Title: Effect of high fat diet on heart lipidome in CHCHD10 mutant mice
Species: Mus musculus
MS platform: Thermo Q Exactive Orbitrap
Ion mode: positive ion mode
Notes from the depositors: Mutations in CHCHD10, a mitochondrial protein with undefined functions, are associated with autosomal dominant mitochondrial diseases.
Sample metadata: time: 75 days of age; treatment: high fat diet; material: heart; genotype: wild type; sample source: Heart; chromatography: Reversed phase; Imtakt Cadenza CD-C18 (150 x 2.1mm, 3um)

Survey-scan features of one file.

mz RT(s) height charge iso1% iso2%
846.564 504 7.4e5 1 57 17
569.402 506 5.2e5 1 33 -
386.326 507 1.5e6 1 21 -
757.648 508 7.9e5 1 45 12
822.595 508 7.2e5 1 46 15
448.296 508 4.6e5 1 23 -
494.405 508 4.3e5 1 30 -
482.420 509 6.0e6 1 30 5
488.311 509 5.7e6 1 25 4
456.405 509 4.7e6 1 31 6
931.651 509 8.5e5 1 54 17
953.633 509 5.8e5 1 47 -
504.285 509 5.3e5 1 27 24
975.615 509 3.2e5 1 55 20
510.293 510 1.9e6 1 24 4
595.271 510 3.2e5 1 25 -
492.345 513 5.8e5 1 34 8
596.474 515 6.5e5 1 34 -
503.395 518 4.6e5 1 29 -
548.453 518 4.4e5 1 36 -
589.365 519 9.4e5 1 37 6
778.568 519 4.3e5 1 43 11
567.383 520 7.1e5 1 35 5
437.320 520 3.7e5 1 23 -
326.378 521 2.3e6 1 24 3
846.564 523 4.7e5 1 51 -
312.363 524 1.6e6 1 24 2
628.195 524 6.4e5 1 54 36
337.167 524 5.3e5 1 22 39
468.346 524 5.1e5 1 27 -
790.560 524 5.1e5 1 48 14
408.309 525 1.4e6 1 23 4
546.354 525 1.4e6 1 32 6
822.564 525 9.2e5 1 50 15
394.217 525 7.2e5 1 25 -
424.282 525 6.6e5 1 24 -
844.547 525 4.0e5 1 66 -
552.403 526 6.0e5 1 31 -
523.361 526 4.9e5 - - -
552.447 526 4.9e5 1 32 -
508.437 526 4.8e5 1 39 9
476.395 530 2.4e6 1 29 5
459.368 530 8.2e5 1 27 4
481.351 530 5.6e5 1 24 -
309.279 530 5.1e5 1 21 -
838.560 530 4.5e5 1 48 -
539.350 530 3.9e5 1 35 -
830.621 531 3.1e5 1 55 16
500.432 533 4.9e5 1 34 -
543.384 536 3.1e5 1 34 -
565.366 538 4.2e5 1 33 -
786.596 541 6.1e5 1 46 12
432.369 545 7.8e5 1 26 4
309.279 545 7.2e5 1 22 -
437.324 545 4.2e5 1 22 -
677.397 549 5.6e5 1 42 10
574.385 549 3.7e5 1 34 -
578.419 549 3.2e5 1 35 9
552.403 550 4.2e6 1 32 6
651.381 550 7.4e5 1 36 8
742.568 551 9.4e5 1 45 11
925.521 553 9.0e5 1 50 15
947.503 553 5.2e5 1 53 -
393.298 563 5.4e5 1 27 -
698.542 564 1.4e6 1 43 11
925.521 570 2.2e6 1 49 15
947.503 570 1.4e6 1 50 16
569.436 570 8.2e5 1 44 8
969.485 570 5.6e5 1 51 18
337.274 570 4.6e5 1 24 -
907.511 570 4.2e5 1 50 16
942.548 570 3.8e5 1 52 15
604.473 570 3.7e5 1 46 12
632.505 570 3.2e5 1 49 13
328.321 571 1.3e6 1 23 3
368.425 571 6.4e5 1 26 4
654.516 577 1.6e6 1 37 9
679.412 585 4.7e5 1 36 9
925.521 589 3.8e6 1 52 15
947.502 589 2.5e6 1 50 16
907.510 589 1.2e6 1 49 13
969.484 589 1.0e6 1 51 16
942.547 589 5.7e5 1 53 16
991.466 589 3.9e5 1 59 15
963.471 589 3.7e5 1 49 19
610.489 590 1.4e6 1 33 7
284.295 604 3.0e5 1 18 -
566.463 605 9.7e5 1 33 7
565.365 607 1.1e6 1 34 5
413.320 607 5.0e5 1 27 -
543.383 608 8.5e5 1 37 5
591.380 609 2.8e6 1 34 6
569.398 609 2.7e6 1 35 5
822.564 609 2.2e6 1 49 18
310.310 609 1.4e6 1 21 3
439.335 609 1.4e6 1 28 4
547.458 609 5.4e5 1 37 -
631.552 609 5.1e5 1 42 10
551.388 609 4.0e5 1 29 8
607.354 609 3.8e5 1 36 13
564.439 610 3.3e5 1 34 -
820.549 611 9.0e5 1 51 -
838.559 611 6.7e5 1 49 -
524.372 611 4.2e5 1 44 -
471.301 611 3.8e5 1 26 -
866.590 611 3.6e5 1 48 23
538.423 613 4.9e5 1 36 9
848.579 614 3.5e5 1 49 -
510.452 616 9.1e5 1 36 8
800.580 619 7.5e5 1 46 13
702.214 619 4.3e5 1 62 47
774.564 620 1.6e6 1 47 12
484.436 621 1.0e6 1 34 6
522.437 621 6.5e5 1 29 -
796.547 621 6.5e5 1 50 -
844.546 621 4.5e5 1 57 -
846.563 621 3.6e5 1 53 -
380.209 623 3.0e5 1 25 39
494.361 628 1.9e6 1 29 5
516.343 628 5.5e5 1 30 6
818.590 628 3.4e5 1 47 15
617.396 629 3.2e5 1 35 9
336.326 631 1.2e6 1 23 3
798.564 634 7.3e5 1 52 -
354.409 639 6.8e6 1 26 3
391.284 640 9.7e5 1 28 -
413.266 640 4.4e5 1 27 4
340.394 642 4.1e6 1 26 3
774.564 642 5.1e5 1 41 -
326.378 649 3.5e5 1 23 -
567.381 651 5.2e5 1 35 -
545.399 651 3.4e5 1 39 8
593.396 652 6.2e5 1 38 6
571.414 652 4.7e5 1 38 -
416.374 656 3.0e5 1 26 -
393.298 657 5.9e5 1 27 4
580.434 674 5.7e5 1 34 8
473.318 676 1.8e6 1 32 6
574.439 676 6.2e5 1 38 10
518.376 676 3.8e5 1 37 9
560.423 676 3.1e5 1 35 7
411.344 684 4.2e5 1 25 -
925.520 689 2.1e6 1 50 16
947.502 689 1.0e6 1 49 16
942.547 689 4.6e5 1 50 17
969.484 689 4.4e5 1 49 -
599.504 689 3.5e5 1 46 10
370.404 715 5.0e5 1 27 4
856.512 718 9.8e5 1 55 17
878.494 718 3.0e5 1 51 15
850.595 727 6.5e5 1 55 -
852.554 729 3.0e5 1 58 17
802.537 732 4.4e5 1 52 -
788.544 736 4.1e5 1 50 -
337.273 738 4.3e5 1 23 -
793.498 738 4.0e5 1 43 12
593.395 741 4.0e5 1 33 9
802.594 745 5.2e5 1 50 -
659.582 746 4.7e5 1 49 -
303.304 746 4.3e5 1 26 -
321.315 748 2.2e6 1 25 3
360.323 748 9.9e5 1 27 -
575.488 748 5.0e5 1 40 -
312.326 750 3.0e5 - - -
832.511 751 1.9e6 1 58 18
854.493 752 5.8e5 1 53 17
512.467 755 5.3e5 - - -
850.535 760 1.4e6 1 52 15
612.162 760 3.1e5 1 54 42
826.594 761 1.9e6 1 54 12
419.315 761 4.3e5 1 31 -
499.331 761 3.4e5 1 34 -
848.577 762 6.1e5 1 54 -
623.503 762 4.9e5 1 47 12
800.578 762 4.6e5 1 47 -
858.527 762 3.1e5 1 56 24
822.563 763 7.9e5 1 54 -
905.514 763 5.5e5 1 54 19
900.559 765 7.6e5 1 49 15
824.578 765 6.3e5 1 44 -
850.594 765 5.8e5 1 52 -
798.564 765 5.4e5 1 52 -
778.537 766 4.1e5 1 52 19
790.536 766 3.1e5 1 56 -
802.595 770 4.0e5 1 48 -
728.522 777 4.5e5 1 46 11
612.162 777 3.9e5 1 50 33
808.511 778 5.3e5 1 55 18
900.550 782 1.5e6 1 60 17
985.528 782 3.1e5 1 61 25
869.372 784 1.7e6 1 58 18
914.430 784 1.5e6 1 58 19
970.492 784 1.2e6 1 68 22
891.353 784 1.0e6 1 61 19
907.327 784 7.0e5 1 55 24
886.398 784 6.4e5 1 61 20
956.476 784 5.7e5 1 63 20
876.558 784 4.1e5 1 65 -
838.559 784 3.5e5 1 48 -
881.514 786 3.4e5 1 54 -
848.579 787 4.4e5 - - -
599.503 787 3.9e5 1 39 -
927.534 787 3.6e5 1 54 15
702.506 788 5.2e5 1 45 11
816.552 790 3.6e5 1 57 -
754.537 793 1.2e6 1 48 13
312.326 793 1.2e6 1 25 3
826.534 793 6.1e5 1 57 -
854.568 793 4.2e5 1 50 20
621.426 793 3.6e5 1 44 10
722.533 798 3.8e5 1 45 10
1153.720 798 3.5e5 1 66 23
786.506 801 2.1e6 1 50 14
808.486 803 5.1e5 1 57 17
826.594 809 3.5e5 1 55 21
885.496 811 3.2e5 1 57 -
1064.816 811 3.2e5 1 69 22
800.518 813 1.2e6 1 53 -
452.518 816 7.2e5 1 35 7
608.464 817 1.0e6 1 36 8
812.557 817 5.6e5 1 50 51
802.534 819 1.7e6 1 48 -
876.549 820 5.1e6 1 52 -
892.523 820 1.1e6 1 58 27
961.527 820 9.6e5 1 50 16
818.507 820 3.7e5 - - -
884.540 821 1.5e6 1 51 21
819.512 821 3.8e5 1 43 -
824.578 822 3.5e5 1 42 -
643.528 823 8.1e5 1 50 -
774.566 823 3.9e5 1 37 29
903.559 825 1.3e6 1 47 13
920.584 825 1.1e6 1 55 15
925.539 825 1.1e6 1 62 17
900.557 827 3.1e6 1 51 32
905.513 827 2.5e6 1 53 20
623.502 827 2.3e6 1 45 11
883.531 827 1.4e6 - - -
927.495 827 7.9e5 1 56 21
599.502 827 7.6e5 1 41 13
788.542 827 7.6e5 1 54 -
792.552 827 3.6e5 1 44 19
947.522 827 3.5e5 1 56 15
836.520 828 1.1e6 1 52 18
793.498 828 5.7e5 1 42 -
921.484 828 3.7e5 - - -
880.583 829 5.9e6 1 58 18
675.542 831 3.3e6 1 41 12
697.524 831 5.5e5 1 39 8
678.505 833 1.1e6 1 41 10
826.534 834 2.6e6 1 52 -
926.576 835 5.9e5 1 63 24
1020.790 835 3.9e5 1 70 20
842.508 837 5.0e5 - - -
931.529 837 4.4e5 1 52 18
649.518 837 4.0e5 1 49 14
817.495 840 4.3e5 1 52 -
795.513 841 1.1e6 1 44 -
790.559 841 1.1e6 1 49 -
339.289 841 7.7e5 1 27 -
773.531 841 7.1e5 1 51 -
337.273 841 6.7e5 1 26 -
762.505 843 7.0e5 1 51 -
826.591 845 4.1e5 1 72 -
705.525 845 4.0e5 - - -
850.593 846 6.0e5 - - -
800.579 846 5.4e5 1 43 -
1022.509 846 4.2e5 - - -
798.563 846 3.7e5 - - -
937.527 847 6.3e6 1 49 -
723.538 847 1.9e6 1 38 -
808.511 847 1.8e6 1 50 17
953.502 847 1.6e6 1 48 -
910.506 847 1.2e6 1 54 29
888.623 847 9.2e5 1 64 -
776.519 847 7.2e5 - - -
434.761 849 6.9e5 - - -
884.541 849 6.6e5 - - -
851.596 849 5.4e5 - - -
874.605 850 8.0e5 - - -
830.438 851 2.5e6 - - -
842.562 851 1.1e6 - - -
920.538 853 3.3e6 - - -
849.543 853 2.0e6 2 106 -
985.676 853 1.2e6 - - -
914.521 853 1.1e6 1 75 -
728.523 853 9.8e5 - - -
870.525 854 4.2e6 1 38 -
788.517 854 5.3e5 - - -
841.554 856 1.5e6 2 136 -
705.550 856 8.3e5 - - -
853.052 857 4.9e6 1 24 -
704.520 857 1.7e6 - - -
910.506 858 1.0e6 - - -
834.527 859 3.7e6 1 39 -
921.543 859 2.0e6 - - -
989.537 859 1.5e6 - - -
986.677 859 1.2e6 - - -
768.554 859 7.0e5 - - -
736.491 860 1.1e6 - - -
939.531 860 9.8e5 - - -
976.762 860 5.7e5 - - -
931.507 861 5.2e5 - - -
874.604 862 6.5e5 1 75 -
859.530 864 5.8e6 1 65 24
897.485 864 1.3e6 - - -
888.622 864 1.2e6 1 73 -
788.557 864 6.2e5 - - -
954.506 864 6.1e5 - - -
822.564 864 4.3e5 - - -
802.535 865 2.0e6 1 52 -
809.588 865 1.3e6 1 40 -
903.494 865 1.2e6 1 62 -
774.565 865 7.3e5 - - -
623.501 865 5.3e5 1 61 -
795.514 865 3.8e5 - - -
818.508 866 6.1e5 1 62 -
786.500 866 4.4e5 1 48 -
812.520 867 6.2e6 1 50 -
738.507 867 6.0e5 1 41 -
834.500 868 7.7e5 1 75 14
827.599 869 4.2e5 - - -
850.475 869 3.7e5 1 36 -
820.582 871 1.1e6 1 45 -
991.482 871 3.6e5 - - -
798.563 872 7.7e5 1 44 -
624.482 872 3.0e5 - - -
923.500 874 1.9e6 1 52 17
784.487 874 1.8e6 1 47 -
930.604 874 9.6e5 1 49 12
906.598 874 9.5e5 1 68 22
770.510 874 8.5e5 1 48 -
826.534 875 3.5e6 1 51 -
762.541 875 3.0e6 1 52 -
929.510 875 2.2e6 1 51 18
842.506 875 7.5e5 1 65 -
911.510 875 4.1e5 1 73 -
742.538 875 3.2e5 - - -
800.460 875 3.2e5 1 61 -
752.519 876 2.2e6 1 40 -
768.493 876 4.8e5 1 53 -
338.341 876 3.2e5 - - -
1014.489 878 3.6e5 - - -
834.601 879 1.3e6 - - -
838.535 879 4.6e5 1 61 -
651.533 879 4.2e5 1 42 -
601.443 879 3.9e5 1 37 -
928.590 880 5.6e5 1 55 -
933.545 881 3.0e5 1 69 -
429.372 882 4.8e6 1 32 5
814.533 886 1.9e6 1 55 -
879.494 886 8.4e5 1 48 -
784.513 886 6.9e5 - - -
857.516 887 3.5e6 1 48 -
704.522 887 2.8e6 1 41 11
932.739 887 5.3e5 1 73 -
575.502 888 6.1e6 1 39 9
835.530 888 3.0e6 1 50 -
873.483 888 5.0e5 - - -
788.557 889 3.3e6 1 51 -
686.181 889 6.2e5 1 61 -
816.545 889 6.1e5 - - -
795.514 889 3.1e5 - - -
896.534 891 1.8e6 1 56 -
850.607 891 7.8e5 - - -
886.507 891 5.7e5 - - -
964.524 891 4.0e5 - - -
832.508 891 3.5e5 - - -
738.647 891 3.0e5 - - -
806.631 892 5.0e6 - - -
826.043 892 5.9e5 - - -
962.677 892 5.8e5 - - -
948.503 892 5.1e5 - - -
1015.483 892 4.2e5 - - -
913.526 893 4.3e6 1 49 17
810.528 893 1.5e6 1 78 -
864.617 893 1.1e6 - - -
817.560 893 8.7e5 2 86 -
894.541 893 6.1e5 - - -
837.541 893 5.8e5 - - -
966.543 893 3.9e5 - - -
829.053 894 2.0e6 1 39 -
890.522 894 7.4e5 1 51 -
887.509 894 5.2e5 - - -
926.529 894 4.6e5 - - -
422.761 894 4.2e5 2 29 -
734.571 894 3.5e5 - - -
688.180 894 3.2e5 - - -
807.633 895 2.0e6 - - -
862.549 896 1.8e6 1 51 -
965.542 896 6.7e5 - - -
961.674 896 6.5e5 - - -
905.508 896 5.5e5 - - -
825.539 896 5.1e5 - - -
883.530 898 3.3e6 1 55 -
865.625 898 7.6e5 - - -
899.498 898 5.5e5 - - -
549.487 898 3.5e5 - - -
841.555 899 6.7e5 1 67 -
714.506 899 3.8e5 - - -
